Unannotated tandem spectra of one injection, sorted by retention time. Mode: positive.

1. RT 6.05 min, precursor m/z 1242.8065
429.2609:100 835.5324:60 836.5403:38 430.2634:23 425.3115:22 447.2757:21 424.3026:13 353.2494:13 390.2756:12 831.5827:12

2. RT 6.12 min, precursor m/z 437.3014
437.3004:100 123.0551:48 141.0650:35 139.1112:10 142.0673:8 121.0977:5 419.2915:4

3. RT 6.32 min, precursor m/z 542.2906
162.1119:100 542.2908:19 483.2175:15 339.1797:8 163.1180:6 484.2245:4

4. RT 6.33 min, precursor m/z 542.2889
162.1112:100 542.2913:17 163.1138:15 339.1709:8 483.2151:7 381.1815:5 278.1558:4 102.0904:4 103.0360:4 154.0281:3

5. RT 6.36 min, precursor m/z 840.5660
431.2780:100 432.2802:24 840.5664:12 356.2664:10 355.2624:8 374.2769:6 357.2698:6 429.2613:6 819.5861:6 427.3251:5

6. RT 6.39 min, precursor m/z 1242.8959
373.2751:100 426.3226:72 834.6107:66 355.2629:40 835.6121:29 374.2769:19 817.5837:19 427.3251:18 391.2846:12 818.5866:9

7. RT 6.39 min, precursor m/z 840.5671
431.2779:100 432.2805:23 356.2674:14 840.5671:12 355.2635:10 819.5872:9 374.2769:8 357.2704:8 427.3255:6 373.2728:5

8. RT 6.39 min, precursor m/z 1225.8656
373.2734:100 355.2633:60 817.5807:55 374.2756:35 818.5877:27 356.2654:15 391.2812:9 819.5844:8 375.2808:5 357.2651:3

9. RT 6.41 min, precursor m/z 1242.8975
373.2742:100 426.3227:86 834.6097:67 355.2629:43 835.6115:36 817.5824:28 374.2768:22 427.3249:20 391.2837:16 818.5853:15

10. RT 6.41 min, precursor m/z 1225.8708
373.2733:100 817.5822:73 355.2634:63 818.5857:54 374.2765:25 819.5847:17 356.2672:17 391.2820:13 375.2760:7 820.5825:7

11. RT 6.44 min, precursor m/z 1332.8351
516.2548:100 517.2573:33 924.5431:29 925.5449:21 431.2773:9 840.5612:5 926.5364:5 862.5700:4 841.5745:4 518.2650:4

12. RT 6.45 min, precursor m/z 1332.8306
516.2531:100 924.5447:27 517.2559:21 925.5372:20 926.5354:10 431.2801:7 1332.8274:7 861.5273:6 518.2564:6 839.5593:5

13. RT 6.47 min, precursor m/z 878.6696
399.3254:100 470.3845:96 417.3366:88 381.3145:39 400.3293:35 471.3849:29 355.2640:27 861.6470:27 475.3414:22 418.3362:22

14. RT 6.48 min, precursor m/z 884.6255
475.3398:100 476.3409:31 884.6265:14 471.3841:7 477.3461:5 400.3269:5 401.3318:4 399.3291:4 433.2826:3 431.2728:3

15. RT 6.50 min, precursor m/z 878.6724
399.3264:100 470.3846:86 417.3364:71 381.3157:49 861.6461:31 471.3880:29 400.3293:26 475.3394:21 862.6475:19 382.3182:19

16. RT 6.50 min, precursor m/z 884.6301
475.3401:100 476.3454:37 477.3474:9 884.6353:8 431.2781:7 401.3331:6 381.3065:5 400.3280:5 471.4012:4 419.3399:4

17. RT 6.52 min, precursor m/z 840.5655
431.2764:100 432.2784:29 840.5662:12 356.2641:10 355.2612:9 357.2720:6 374.2783:6 465.2544:5 433.2856:5 373.2703:5

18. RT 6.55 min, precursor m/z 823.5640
431.2756:100 432.2767:27 356.2614:12 357.2775:12 426.3200:10 449.2606:10 475.3436:9 433.2783:8 367.2468:7 427.3247:6

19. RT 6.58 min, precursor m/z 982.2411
357.2787:100 358.2815:30 785.5963:15 375.2935:12 786.0939:8 749.5695:7 786.5984:6 767.5806:6 339.2688:5 589.4451:4

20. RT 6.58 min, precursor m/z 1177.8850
357.2788:100 358.2819:31 375.2887:22 785.5958:13 749.5741:9 767.5851:8 786.5960:8 339.2654:6 750.5750:5 359.2862:5

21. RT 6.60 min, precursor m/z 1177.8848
357.2776:100 375.2881:23 358.2817:18 767.5829:16 785.5917:15 749.5734:12 376.2919:10 786.5893:7 750.5723:6 339.2689:6

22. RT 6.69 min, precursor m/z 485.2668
162.1115:100 485.2667:30 431.3154:18 413.3048:16 414.3092:13 426.1910:9 163.1145:8 437.2650:7 432.3179:7 427.1972:7

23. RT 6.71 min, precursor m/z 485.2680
162.1117:100 413.3046:34 485.2657:31 431.3142:23 163.1141:17 432.3187:14 414.3143:13 324.1637:9 426.1951:8 171.1149:7

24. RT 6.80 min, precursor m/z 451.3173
451.3175:100 123.0550:48 141.0656:18 417.3355:18 251.1785:14 139.1124:14 399.3239:14 381.3161:11 287.1946:9 145.0981:7

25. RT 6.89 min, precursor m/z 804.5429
413.2657:100 414.2664:28 608.9008:13 373.2750:9 355.2606:9 408.3105:8 391.2829:7 356.2615:7 416.2833:7 804.5416:7

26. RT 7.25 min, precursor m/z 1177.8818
357.2781:100 358.2816:26 785.5891:26 786.5944:21 375.2884:8 787.5962:6 359.2809:5 393.2993:3 749.5665:3 339.2672:2

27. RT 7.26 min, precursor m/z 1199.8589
415.2801:100 807.5703:42 416.2848:29 433.2896:23 808.5727:22 809.5771:10 417.2874:6 434.2955:5 435.2953:4 357.2752:3

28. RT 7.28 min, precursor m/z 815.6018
369.2762:100 387.2898:63 405.3026:38 423.3119:36 370.2810:30 388.2896:25 337.2515:14 338.2503:13 406.3072:11 355.2666:11

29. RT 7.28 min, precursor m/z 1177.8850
357.2788:100 785.5899:32 786.5941:31 358.2823:24 375.2906:12 339.2689:8 359.2854:8 393.2951:6 787.5950:5 175.1460:4

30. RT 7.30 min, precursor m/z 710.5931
288.2902:100 270.2786:56 289.2915:33 318.3014:27 710.5994:9 252.2683:8 271.2833:7 437.2643:6 415.2754:5

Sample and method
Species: Homo sapiens
Mass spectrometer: maXis
Study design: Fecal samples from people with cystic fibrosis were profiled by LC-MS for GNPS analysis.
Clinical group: cystic fibrosis
Material: feces
Dataset: CF Fecal study
